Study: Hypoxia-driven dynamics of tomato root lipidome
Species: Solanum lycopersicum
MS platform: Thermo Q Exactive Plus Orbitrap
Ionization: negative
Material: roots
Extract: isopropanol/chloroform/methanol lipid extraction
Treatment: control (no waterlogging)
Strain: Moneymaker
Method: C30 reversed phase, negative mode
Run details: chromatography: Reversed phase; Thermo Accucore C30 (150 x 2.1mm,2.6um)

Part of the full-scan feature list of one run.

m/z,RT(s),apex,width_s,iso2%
149.9357,1016,4.1e5,84,-
146.9223,1016,1.2e5,24,-
134.9205,1016,8.0e4,5,-
135.8936,1016,7.5e4,17,-
158.9679,1016,6.3e4,8,-
248.9603,1016,2.1e5,12,-
928.6346,1016,1.4e5,7,21
937.5339,1017,7.9e4,9,44
974.6242,1017,1.8e5,11,31
271.0160,1017,9.4e4,23,-
261.9141,1017,8.8e4,33,-
681.5121,1018,1.0e5,10,-
341.8573,1018,1.0e5,19,-
138.0184,1019,1.4e5,186,-
749.5001,1020,7.0e4,15,-
136.8904,1021,1.9e5,16,-
113.0229,1021,1.9e5,2,-
112.9802,1021,1.4e5,7,-
176.9123,1022,8.0e4,25,-
160.9782,1023,1.1e5,260,-
160.9728,1024,2.9e5,262,-
158.9812,1024,6.2e4,33,-
113.9875,1024,5.4e5,10,-
145.0495,1024,2.0e5,171,-
158.9677,1024,6.6e4,23,-
100.9245,1025,2.5e5,7,-
117.9177,1025,2.4e5,10,-
113.0234,1025,1.9e5,3,-
158.9896,1025,1.1e5,8,-
932.6753,1025,2.7e5,9,22
112.9801,1025,1.6e5,8,-
113.0217,1026,7.6e4,3,-
112.9895,1027,7.1e4,31,-
840.5760,1028,5.2e5,13,-
113.9875,1029,5.3e5,3,-
158.9896,1030,9.4e4,3,-
113.9248,1030,4.6e5,30,-
100.9245,1030,2.9e5,7,-
113.0227,1030,1.8e5,6,-
115.9150,1030,6.7e4,10,-
188.8870,1030,6.2e4,42,-
160.8915,1032,7.0e4,11,-
142.9278,1032,5.0e5,9,-
113.9248,1033,4.7e5,9,-
117.9177,1033,3.0e5,8,-
115.9227,1033,6.3e4,20,-
100.9245,1033,3.0e5,52,-
131.9144,1033,2.7e5,61,-
114.9327,1034,2.8e5,46,-
146.9207,1034,2.4e5,23,-
133.9223,1034,4.2e5,64,-
101.9323,1034,2.8e5,121,-
303.8985,1034,2.1e5,16,-
101.9400,1034,1.2e5,54,-
112.9808,1034,1.1e5,7,-
115.9152,1034,7.2e4,10,-
115.9594,1034,7.1e4,9,-
112.9444,1035,1.3e5,8,-
160.8916,1035,7.4e4,14,-
142.9278,1037,4.6e5,3,13
257.9085,1037,1.5e5,125,-
162.8924,1037,1.0e5,27,-
160.9344,1037,8.1e4,18,-
130.9277,1038,1.9e5,45,-
134.9205,1038,1.1e5,23,-
144.9165,1038,6.3e4,18,-
117.9177,1038,2.7e5,2,-
115.8789,1038,6.2e4,10,-
113.9875,1041,5.7e5,21,-
828.5764,1041,2.9e5,12,-
842.5873,1041,1.0e5,23,-
744.5553,1042,2.0e5,11,-
113.0239,1043,1.3e5,5,-
112.9799,1043,1.5e5,8,-
112.9448,1044,1.7e5,3,-
829.5795,1044,1.5e5,12,-
113.0228,1045,2.1e5,6,-
114.9885,1045,1.2e5,35,-
858.6231,1046,5.6e5,12,17
112.9802,1047,1.6e5,8,-
146.9223,1047,1.0e5,19,-
103.0386,1049,1.2e5,98,-
248.9603,1050,1.9e5,17,-
197.9625,1050,6.9e4,27,-
117.9350,1050,5.2e5,3,-
149.9357,1050,4.0e5,47,-
113.0228,1050,2.0e5,5,-
134.8934,1051,3.5e5,8,-
142.9278,1051,3.2e5,9,-
846.6224,1051,6.8e4,13,-
117.9177,1054,2.3e5,10,-
844.6520,1054,1.1e5,13,18
112.9803,1055,1.6e5,11,-
113.0236,1055,1.5e5,3,-
115.9150,1055,6.3e4,11,-
117.9177,1057,2.7e5,18,-
142.9278,1058,4.6e5,9,-
609.5576,1058,1.2e5,11,-
765.5289,1059,1.1e5,8,17
156.9800,1059,4.2e5,20,-
653.5426,1061,7.0e4,10,-
112.9799,1061,1.5e5,4,-
874.6628,1062,2.3e5,9,-
113.9875,1062,5.4e5,5,-
113.0232,1063,2.0e5,11,-
271.0160,1064,1.1e5,42,-
256.9062,1064,7.2e4,23,-
201.8584,1064,6.9e4,25,-
112.9448,1065,1.7e5,9,-
782.5707,1065,2.3e5,10,14
136.8904,1066,1.7e5,28,-
259.9006,1066,1.6e5,26,-
112.9802,1066,1.6e5,14,-
134.8934,1066,5.5e5,17,-
200.8582,1066,2.7e5,29,-
112.9459,1068,1.6e5,17,-
113.9875,1070,5.6e5,20,-
142.9278,1070,4.2e5,5,-
158.9897,1070,1.2e5,39,-
946.6906,1070,6.4e4,9,-
114.9327,1070,2.6e5,14,-
112.9895,1071,8.4e4,64,-
156.9800,1072,4.4e5,37,-
158.9676,1072,6.3e4,19,-
796.5864,1073,7.4e4,9,-
842.6363,1073,3.6e5,12,16
158.9897,1073,9.6e4,10,-
910.6236,1073,7.8e4,7,-
131.9144,1074,2.1e5,12,-
112.9805,1074,1.6e5,15,-
117.9177,1075,2.6e5,4,-
113.0227,1077,2.0e5,6,-
112.9449,1078,1.7e5,12,-
112.9802,1078,1.6e5,11,-
112.9456,1082,1.7e5,6,-
736.5713,1083,1.3e5,10,13
782.5610,1083,9.6e4,9,-
158.9897,1084,9.9e4,6,-
668.5838,1085,1.2e5,11,-
113.0232,1085,1.7e5,3,-
112.9802,1085,1.6e5,13,-
117.9177,1086,2.5e5,10,-
112.9458,1087,1.5e5,3,-
115.8796,1087,6.3e4,4,-
113.9248,1087,4.7e5,48,-
100.9245,1087,3.2e5,4,-
101.9323,1087,2.9e5,132,-
874.6631,1087,1.5e5,13,-
134.9206,1087,1.2e5,98,-
115.9150,1087,7.0e4,8,-
113.9875,1088,5.0e5,6,-
131.9144,1088,2.8e5,12,-
144.9163,1088,6.4e4,14,-
142.9278,1089,5.1e5,16,-
100.9245,1090,3.0e5,8,-
117.9177,1090,2.8e5,4,-
158.9896,1090,9.0e4,5,-
144.9281,1090,6.5e4,19,-
115.8784,1090,6.4e4,6,-
112.9448,1091,1.5e5,4,-
188.8871,1091,6.5e4,77,-
117.9177,1092,3.1e5,6,-
114.9327,1092,3.1e5,45,-
115.9592,1092,7.2e4,8,-
113.0229,1092,1.7e5,10,-
112.9460,1092,1.0e5,2,-
222.8777,1094,3.2e5,269,-
216.8791,1094,2.1e5,171,-
160.9173,1094,2.0e5,73,-
190.8875,1094,1.1e5,97,-
158.9897,1094,9.7e4,10,-
160.8916,1094,6.8e4,29,-
144.9282,1094,6.8e4,7,-
113.9875,1095,4.7e5,5,-
112.9461,1095,1.3e5,5,-
854.5918,1096,2.4e5,12,-
115.9598,1097,6.6e4,11,-
117.9177,1098,2.6e5,6,-
767.5850,1099,2.2e5,12,-
130.9277,1099,1.9e5,75,-
112.9804,1099,1.4e5,18,-
884.6391,1100,1.9e5,10,-
112.9451,1100,1.6e5,6,-
766.5817,1101,4.2e5,12,-
812.5717,1101,2.4e5,13,23
103.0386,1101,1.3e5,55,-
698.5943,1101,4.3e5,11,13
113.0239,1102,1.5e5,2,-
113.0227,1104,1.9e5,3,-
112.9803,1104,1.6e5,15,-
115.9152,1104,6.9e4,13,-
115.9592,1104,6.3e4,3,-
142.9278,1105,4.3e5,9,-
158.9897,1105,1.0e5,7,-
113.9875,1106,5.2e5,10,-
117.9177,1106,2.7e5,6,-
160.8916,1106,8.3e4,34,-
844.5981,1108,1.8e5,14,-
146.9223,1108,9.3e4,10,-
113.0230,1109,1.8e5,6,-
